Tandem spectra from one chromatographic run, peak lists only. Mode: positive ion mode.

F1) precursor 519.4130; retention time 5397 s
195.1096	83
237.2074	62
255.0986	123
313.2871	102
325.2541	57
371.3243	75
387.2556	158
389.2857	63
403.2617	96
405.3988	71
419.4261	57
420.3132	111
431.3647	174
443.3728	96
445.3943	227
457.4889	82
459.3448	345
460.1460	56
461.2512	221
473.5785	77
475.5207	83
477.4398	76
483.4095	65
485.4407	53
500.5572	135
501.4232	999
502.4211	233
503.1837	63

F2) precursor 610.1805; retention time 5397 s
149.0442	165
221.0834	269
239.0939	146
266.9987	33
281.0501	146
283.2619	105
285.0085	306
299.0606	213
344.9745	51
355.0685	999
400.9830	109
415.0348	92
418.9934	68

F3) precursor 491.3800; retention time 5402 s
193.0209	58
255.1782	45
277.2285	39
303.2690	40
319.1951	51
329.2454	44
331.2936	39
333.1926	86
377.3350	46
389.3064	58
391.3868	67
403.2707	182
409.2051	57
417.2797	136
429.3371	78
431.3046	483
432.3332	44
433.3210	171
434.2951	68
435.3349	99
445.4479	72
446.4432	54
447.3592	95
449.8663	101
455.2258	84
473.3779	999
474.4368	123
482.8883	77

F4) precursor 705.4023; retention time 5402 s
123.0416	58
137.0559	44
164.0196	31
181.0817	97
184.0722	195
194.8105	32
195.0979	63
197.0776	53
205.8781	31
211.0946	35
239.1258	34
253.1419	43
255.1177	59
259.0635	999
269.1349	35
307.0648	34
311.1453	33
353.1928	31
363.0072	30
378.7439	30
453.2157	88
469.3267	272
512.8974	35
579.3558	99

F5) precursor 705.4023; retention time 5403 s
184.0813	31
259.0130	555
469.3932	999
515.4080	30
579.4578	119
603.5026	31
617.6298	37
631.4036	54
645.5737	126
647.4408	34
687.0333	42
687.6679	121

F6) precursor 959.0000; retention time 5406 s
527.3250	109
571.5093	122
599.5464	122
630.5522	101
661.6316	171
686.9643	165
722.8279	141
765.1842	177
772.6975	264
787.0317	102
797.6228	97
812.6079	281
847.0229	141
855.4945	117
882.8481	97
884.7019	93
896.6641	177
898.7906	995
899.8849	266
900.9844	884
914.6152	305
920.8970	125
923.9767	153
925.6530	139
927.2654	138
928.7778	238
940.9989	999
941.9117	425

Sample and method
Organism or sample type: Mus musculus
Instrument: LTQ Orbitrap Velos
This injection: time: 1 days; material: lung; method: lipidomics LC-MS/MS positive mode, LTQ Orbitrap Velos
Project: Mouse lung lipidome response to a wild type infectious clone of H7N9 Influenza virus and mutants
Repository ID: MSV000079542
